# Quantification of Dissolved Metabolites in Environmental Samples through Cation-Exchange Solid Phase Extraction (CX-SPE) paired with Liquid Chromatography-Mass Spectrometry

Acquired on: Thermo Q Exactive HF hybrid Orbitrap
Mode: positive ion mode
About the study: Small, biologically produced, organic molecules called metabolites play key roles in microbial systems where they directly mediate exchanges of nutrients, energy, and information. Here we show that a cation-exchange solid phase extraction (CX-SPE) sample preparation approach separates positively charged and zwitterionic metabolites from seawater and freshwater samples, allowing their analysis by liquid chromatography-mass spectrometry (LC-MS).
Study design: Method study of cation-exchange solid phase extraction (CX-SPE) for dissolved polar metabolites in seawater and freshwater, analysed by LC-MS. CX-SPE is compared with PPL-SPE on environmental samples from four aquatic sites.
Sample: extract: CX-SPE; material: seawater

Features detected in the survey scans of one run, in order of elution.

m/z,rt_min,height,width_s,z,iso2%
251.055,12.76,1.4e4,25,-,-
239.149,12.76,1.4e4,37,-,-
127.025,12.78,8.4e4,11,-,-
400.093,12.78,4.0e4,12,-,-
204.979,12.78,2.8e4,12,-,-
172.025,12.78,2.0e4,11,-,-
278.969,12.78,1.7e4,12,-,-
208.045,12.78,1.6e4,13,-,-
428.083,12.78,1.5e4,6,-,-
294.969,12.79,6.7e4,13,-,-
211.042,12.79,2.1e4,9,-,-
162.998,12.79,1.5e4,12,-,-
158.097,12.79,1.4e4,7,-,-
238.977,12.81,6.1e4,14,-,-
190.008,12.81,1.7e4,10,-,-
115.095,12.81,1.6e4,28,-,-
334.962,12.83,2.6e4,12,-,-
286.956,12.83,2.3e4,13,-,-
114.103,12.84,2.0e4,12,-,-
130.098,12.84,1.5e4,9,-,-
160.072,12.89,1.9e4,10,-,-
116.082,12.89,1.4e4,8,-,-
105.045,12.92,6.3e4,15,-,-
336.862,12.96,1.5e4,87,-,-
107.967,12.96,1.4e4,31,-,-
352.047,13.01,2.1e4,64,-,-
378.863,13.01,1.7e4,60,-,-
466.991,13.01,1.6e4,40,-,-
102.034,13.01,1.5e4,27,-,-
296.053,13.03,6.6e4,88,-,-
105.045,13.03,6.3e4,44,-,-
252.026,13.03,4.5e4,91,-,-
276.895,13.03,1.5e4,88,-,-
464.883,13.04,1.4e4,20,-,-
424.024,13.06,1.4e4,74,-,-
279.903,13.07,1.6e4,45,-,-
178.986,13.09,3.2e4,187,-,-
340.042,13.09,2.2e4,24,-,-
419.982,13.09,1.4e4,23,-,-
165.991,13.12,1.6e4,70,-,-
232.912,13.14,2.0e4,79,-,-
208.939,13.14,1.6e4,17,-,-
467.147,13.14,1.5e4,40,-,-
139.988,13.17,5.1e4,198,-,-
164.971,13.17,1.9e4,153,-,-
467.988,13.22,1.7e4,46,-,-
98.985,13.22,1.5e4,62,-,-
129.957,13.24,3.2e4,99,-,-
292.877,13.27,5.4e4,84,-,-
230.917,13.27,4.5e4,87,-,-
285.229,13.27,1.6e4,38,-,-
678.997,13.29,1.7e4,6,-,-
430.023,13.29,1.4e4,58,-,-
357.990,13.34,1.8e4,83,-,-
148.112,13.34,1.4e4,32,-,-
147.984,13.34,1.4e4,18,-,-
362.024,13.35,5.2e4,89,-,-
193.002,13.35,4.5e4,181,-,-
178.993,13.35,3.6e4,26,-,-
200.975,13.35,2.7e4,11,-,-
229.200,13.37,1.5e4,39,-,-
399.891,13.37,1.5e4,59,-,-
318.301,13.39,1.4e4,24,-,-
380.901,13.40,1.6e4,82,-,-
216.097,13.42,1.6e4,7,-,-
86.072,13.42,1.5e4,66,-,-
157.134,13.45,2.0e4,133,-,-
180.982,13.48,1.7e4,68,-,-
286.860,13.48,1.5e4,25,-,-
111.081,13.48,1.5e4,61,-,-
222.950,13.50,1.8e4,80,-,-
186.953,13.50,1.7e4,157,-,-
240.967,13.52,1.6e4,26,-,-
187.083,13.53,1.6e4,13,-,-
214.984,13.55,2.6e4,163,-,-
226.905,13.58,3.7e4,85,-,-
120.941,13.60,1.8e4,113,-,-
78.956,13.62,4.6e4,209,-,-
200.969,13.62,1.8e4,149,-,-
97.051,13.62,1.5e4,21,-,-
127.051,13.63,1.6e4,26,-,-
380.875,13.65,2.8e4,78,-,-
398.841,13.65,1.7e4,81,-,-
108.045,13.65,1.6e4,19,-,-
149.060,13.65,1.5e4,96,-,-
369.101,13.65,1.4e4,12,-,-
144.113,13.66,2.7e4,30,-,-
317.997,13.66,1.9e4,16,-,-
294.874,13.66,1.9e4,84,-,-
466.991,13.66,1.5e4,16,-,-
334.945,13.66,1.4e4,21,-,-
202.934,13.68,3.2e4,86,-,-
290.884,13.68,3.0e4,84,-,-
184.920,13.68,2.9e4,99,-,-
262.901,13.68,1.7e4,82,-,-
146.926,13.71,2.2e4,89,-,-
332.869,13.76,2.5e4,79,-,-
210.930,13.76,1.7e4,66,-,-
228.902,13.76,1.4e4,16,-,-
340.883,13.78,5.9e4,82,-,-
296.919,13.78,4.0e4,83,-,-
228.123,13.78,1.5e4,25,-,-
208.934,13.80,3.2e4,151,-,-
402.883,13.80,2.6e4,87,-,-
540.211,13.80,1.8e4,70,-,-
304.900,13.80,1.7e4,90,-,-
424.865,13.80,1.5e4,77,-,-
318.901,13.81,3.8e4,89,-,-
305.048,13.84,1.8e4,14,-,-
268.947,13.84,1.6e4,13,-,-
156.991,13.89,7.0e4,14,-,-
158.986,13.89,2.9e4,24,-,-
105.045,13.91,5.8e4,6,-,-
130.958,13.91,2.2e4,89,-,-
222.879,13.91,1.6e4,37,-,-
186.912,13.93,3.3e4,85,-,-
162.929,13.93,2.8e4,108,-,-
130.098,13.93,2.1e4,11,-,-
116.082,13.93,1.4e4,14,-,-
202.922,13.94,4.6e4,110,-,-
250.892,13.99,4.6e4,87,-,-
90.056,13.99,1.6e4,30,-,-
105.045,14.01,6.0e4,12,-,-
356.856,14.01,1.5e4,33,-,-
402.017,14.03,3.0e4,82,-,-
140.986,14.06,8.3e4,68,-,-
422.870,14.06,2.1e4,84,-,-
401.888,14.06,1.5e4,18,-,-
208.939,14.06,1.5e4,35,-,-
286.860,14.08,1.6e4,38,-,-
181.012,14.08,1.4e4,9,-,-
115.964,14.09,2.9e4,18,-,-
114.103,14.09,1.9e4,17,-,-
446.846,14.09,1.7e4,77,-,-
137.082,14.09,1.4e4,29,-,-
141.074,14.09,1.4e4,8,-,-
150.113,14.14,1.4e4,41,-,-
254.980,14.16,2.0e4,35,-,-
194.988,14.16,1.7e4,12,-,-
268.894,14.17,2.2e4,81,-,-
70.041,14.19,2.4e4,18,-,-
85.052,14.19,1.8e4,14,-,-
139.098,14.19,1.6e4,96,-,-
316.189,14.19,1.4e4,26,-,-
536.166,14.19,1.4e4,6,-,-
112.062,14.21,6.6e4,13,-,-
96.056,14.21,5.5e4,25,-,-
120.056,14.21,3.6e4,18,-,-
126.970,14.21,3.4e4,41,-,-
126.078,14.21,2.4e4,54,-,-
250.025,14.21,2.3e4,37,-,-
227.176,14.21,2.3e4,519,-,-
164.930,14.21,2.2e4,74,-,-
97.051,14.21,2.2e4,16,-,-
135.067,14.21,1.9e4,102,-,-
108.045,14.21,1.6e4,36,-,-
232.998,14.21,1.5e4,31,-,-
102.034,14.21,1.5e4,80,-,-
106.066,14.21,1.4e4,17,-,-
203.956,14.22,1.7e4,67,-,-
98.097,14.22,1.4e4,12,-,-
92.071,14.27,3.4e4,361,-,-
374.912,14.29,6.4e4,14,-,-
414.904,14.29,2.2e4,14,-,-
164.107,14.29,1.6e4,381,-,-
458.053,14.30,7.3e4,17,-,-
304.924,14.30,5.0e4,17,-,-
262.939,14.30,4.6e4,13,-,-
364.935,14.30,3.2e4,14,-,-
352.929,14.30,2.1e4,14,-,-
682.029,14.30,1.6e4,9,-,-
520.893,14.30,1.4e4,15,-,-
309.974,14.32,4.3e4,17,-,-
448.959,14.32,3.6e4,10,-,-
492.923,14.32,3.2e4,10,-,-
324.914,14.32,2.4e4,15,-,-
286.957,14.34,5.2e4,14,-,-
590.890,14.34,2.1e4,8,-,-
209.154,14.34,1.9e4,285,-,-
306.921,14.34,1.8e4,14,-,-
524.904,14.34,1.7e4,11,-,-
578.002,14.34,1.4e4,14,-,-
366.914,14.35,8.4e4,18,-,-
105.045,14.35,5.8e4,12,-,-
388.896,14.35,4.7e4,20,-,-
480.035,14.35,2.8e4,14,-,-
313.997,14.35,1.8e4,221,-,-
465.985,14.35,1.8e4,10,-,-
414.930,14.35,1.6e4,19,-,-
436.912,14.35,1.6e4,12,-,-
284.921,14.37,3.7e4,16,-,-
326.905,14.37,3.0e4,17,-,-
141.102,14.37,1.6e4,106,-,-
466.991,14.37,1.5e4,94,-,-
116.002,14.42,1.6e4,23,-,-
105.045,14.45,5.8e4,7,-,-
103.956,14.45,2.0e4,295,-,-
358.942,14.47,2.2e4,9,-,-
397.398,14.47,2.0e4,304,-,-
380.924,14.50,2.3e4,12,-,-
148.097,14.50,1.5e4,126,-,-
96.958,14.53,2.2e4,167,-,-
229.200,14.53,1.4e4,17,-,-
302.905,14.55,2.8e4,16,-,-
108.081,14.55,1.6e4,100,-,-
217.089,14.58,1.9e4,213,-,-
262.913,14.60,4.3e4,15,-,-
196.941,14.61,8.0e4,15,-,-
244.933,14.61,1.5e4,60,-,-
134.967,14.63,7.3e4,15,-,-
346.055,14.63,3.1e4,16,-,-
268.926,14.63,2.3e4,10,-,-
172.923,14.63,2.2e4,11,-,-
368.037,14.63,2.1e4,12,-,-
276.898,14.65,9.2e4,13,-,-
298.880,14.65,6.1e4,11,-,-
338.872,14.65,2.7e4,10,-,-
290.908,14.65,1.9e4,12,-,-
388.875,14.65,1.8e4,6,-,-
286.859,14.65,1.5e4,23,-,-
442.860,14.66,1.9e4,15,-,-
254.916,14.66,1.9e4,9,-,-
147.055,14.66,1.5e4,79,-,-
452.322,14.66,1.5e4,11,-,-
376.850,14.66,1.4e4,15,-,-
270.885,14.68,7.7e4,19,-,-
310.878,14.68,4.5e4,21,-,-
222.879,14.68,2.6e4,17,-,-
205.947,14.68,1.7e4,70,-,-
376.008,14.70,3.7e4,19,-,-
396.847,14.70,2.7e4,12,-,-
418.829,14.70,2.4e4,12,-,-
360.868,14.70,1.9e4,23,-,-
244.906,14.70,1.8e4,14,-,-
262.872,14.70,1.7e4,21,-,-
420.878,14.70,1.7e4,21,-,-
115.051,14.70,1.6e4,35,-,-
495.958,14.71,3.1e4,12,-,-
412.816,14.71,1.9e4,9,-,-
239.923,14.71,1.8e4,10,-,-
498.855,14.71,1.7e4,10,-,-
458.835,14.71,1.4e4,5,-,-
362.848,14.74,1.7e4,13,-,-
180.895,14.76,8.5e4,18,-,-
426.802,14.76,4.0e4,12,-,-
346.844,14.76,3.4e4,13,-,-
424.848,14.78,2.0e4,11,-,-
184.949,14.79,5.3e4,12,-,-
406.815,14.79,1.7e4,24,-,-
482.797,14.79,1.7e4,11,-,-
340.866,14.81,8.3e4,25,-,-
207.109,14.81,4.2e4,13,-,-
304.899,14.81,3.8e4,11,-,-
217.107,14.81,1.4e4,115,-,-
460.815,14.83,5.8e4,19,-,-
497.832,14.83,5.4e4,16,-,-
622.736,14.83,5.2e4,16,-,-
518.762,14.83,3.5e4,17,-,-
223.977,14.83,3.3e4,79,-,-
343.296,14.83,2.9e4,33,-,-
292.015,14.83,2.4e4,41,-,-
198.149,14.83,2.0e4,70,-,-
384.222,14.83,1.9e4,95,-,-
352.260,14.83,1.7e4,202,-,-
700.713,14.83,1.7e4,14,-,-
455.860,14.83,1.7e4,15,-,-
114.055,14.83,1.6e4,36,-,-
475.972,14.83,1.5e4,19,-,-
188.128,14.83,1.5e4,36,-,-
400.808,14.83,1.5e4,13,-,-
111.081,14.83,1.4e4,36,-,-
257.092,14.84,8.4e4,11,-,-
492.877,14.84,5.1e4,13,-,-
593.925,14.84,4.8e4,21,-,-
144.934,14.84,4.0e4,27,-,-
257.128,14.84,2.0e4,15,-,-
722.864,14.84,2.0e4,8,-,-
492.324,14.84,1.7e4,61,-,-
263.888,14.84,1.5e4,19,-,-
252.977,14.86,6.6e4,13,-,-
732.775,14.86,2.5e4,15,-,-
133.028,14.87,9.8e4,11,-,-
290.073,14.87,2.4e4,9,-,-
602.915,14.87,2.2e4,10,-,-
216.079,14.87,1.8e4,9,-,-
303.915,14.87,1.7e4,6,-,-
335.910,14.87,1.6e4,10,-,-
114.103,14.87,1.5e4,9,-,-
98.985,14.87,1.4e4,161,-,-
280.859,14.87,1.4e4,17,-,-
377.882,14.89,6.9e4,15,-,-
217.077,14.89,6.0e4,10,-,-
158.913,14.89,5.9e4,23,-,-
372.927,14.89,4.5e4,12,-,-
251.991,14.89,3.7e4,19,-,-
607.870,14.89,3.7e4,10,-,-
313.144,14.89,2.8e4,167,-,-
727.820,14.89,2.8e4,12,-,-
487.921,14.89,2.8e4,11,-,-
218.975,14.89,2.3e4,15,-,-
248.022,14.89,2.1e4,10,-,-
179.010,14.89,1.9e4,12,-,-
482.965,14.89,1.8e4,5,-,-
273.147,14.89,1.7e4,21,-,-
195.088,14.89,1.7e4,84,-,-
575.808,14.89,1.4e4,14,-,-
452.322,14.89,1.4e4,40,-,-
115.095,14.89,1.4e4,316,-,-
122.097,14.91,9.4e4,827,-,-
240.906,14.91,7.4e4,18,-,-
398.812,14.91,6.2e4,19,-,-
617.781,14.91,5.0e4,15,-,-
384.832,14.91,4.9e4,17,-,-
296.045,14.91,4.5e4,19,-,-
612.826,14.91,4.1e4,14,-,-
235.951,14.91,2.9e4,14,-,-
445.383,14.91,2.2e4,101,-,-
591.404,14.91,2.2e4,21,-,-
272.153,14.91,2.2e4,17,-,-
737.730,14.91,2.2e4,15,-,-
367.971,14.91,1.9e4,9,-,-
260.002,14.91,1.9e4,19,-,-
451.994,14.91,1.7e4,19,-,-
764.667,14.91,1.6e4,12,-,-
167.107,14.91,1.5e4,45,-,-
264.884,14.92,8.0e4,20,-,-
742.687,14.92,3.2e4,14,-,-
126.078,14.92,2.4e4,25,-,-
228.123,14.92,1.9e4,74,-,-
278.862,14.94,1.0e5,19,-,-
252.138,14.94,5.2e4,17,-,-
713.875,14.94,2.1e4,19,-,-
504.782,14.96,2.9e4,19,-,-
644.719,14.96,2.8e4,20,-,-
580.764,14.96,2.6e4,19,-,-
420.794,14.96,2.5e4,25,-,-
113.046,14.96,1.7e4,85,-,-
184.047,14.96,1.6e4,9,-,-
356.022,14.96,1.6e4,34,-,-
312.041,14.97,2.1e4,17,-,-
115.964,14.99,2.4e4,9,-,-
133.063,14.99,1.8e4,9,-,-
264.892,14.99,1.6e4,18,-,-
473.976,15.00,1.1e5,25,-,-
524.769,15.00,6.2e4,23,-,-
105.045,15.00,5.5e4,5,-,-
300.844,15.00,4.3e4,33,-,-
546.751,15.00,2.5e4,12,-,-
325.897,15.00,1.8e4,26,-,-
540.743,15.00,1.8e4,17,-,-
97.051,15.00,1.6e4,25,-,-
141.102,15.00,1.6e4,70,-,-
108.045,15.00,1.6e4,18,-,-
638.710,15.00,1.5e4,14,-,-
104.107,15.02,6.2e4,56,-,-
322.826,15.02,3.1e4,31,-,-
286.866,15.02,2.5e4,18,-,-
448.783,15.02,2.2e4,17,-,-
313.997,15.02,1.7e4,66,-,-
362.848,15.02,1.7e4,27,-,-
190.108,15.02,1.7e4,74,-,-
482.797,15.02,1.7e4,15,-,-
229.199,15.02,1.5e4,80,-,-
148.112,15.02,1.4e4,52,-,-
239.149,15.04,1.5e4,204,-,-
150.092,15.04,1.5e4,214,-,-
127.062,15.04,1.4e4,12,-,-
426.802,15.05,5.7e4,14,-,-
346.845,15.05,4.9e4,23,-,-
495.958,15.05,2.5e4,27,-,-
342.901,15.05,2.0e4,68,-,-
498.855,15.05,1.7e4,64,-,-
308.848,15.05,1.6e4,23,-,-
615.907,15.05,1.6e4,11,-,-
105.045,15.07,5.7e4,6,-,-
722.510,15.07,1.5e4,86,-,-
105.074,15.09,1.4e4,61,-,-
376.008,15.10,4.1e4,48,-,-
166.916,15.12,4.5e4,50,-,-
239.923,15.12,1.6e4,145,-,-
139.098,15.14,1.5e4,23,-,-
224.876,15.15,1.5e4,26,-,-
270.885,15.17,1.1e5,123,-,-
442.860,15.17,2.2e4,75,-,-
412.816,15.17,2.2e4,32,-,-
220.887,15.19,4.8e4,61,-,-
245.079,15.22,2.6e4,73,-,-
520.837,15.22,1.9e4,83,-,-
105.045,15.24,5.6e4,13,-,-
405.200,15.24,4.4e4,69,-,-
238.889,15.24,1.6e4,74,-,-
562.810,15.24,1.4e4,17,-,-
127.050,15.24,1.4e4,75,-,-
222.879,15.25,3.2e4,62,-,-
326.852,15.28,1.9e4,60,-,-
355.935,15.28,1.5e4,104,-,-
316.189,15.28,1.4e4,16,-,-
102.067,15.30,4.8e4,4,-,-
158.986,15.30,2.1e4,18,-,-
167.093,15.30,1.9e4,26,-,-
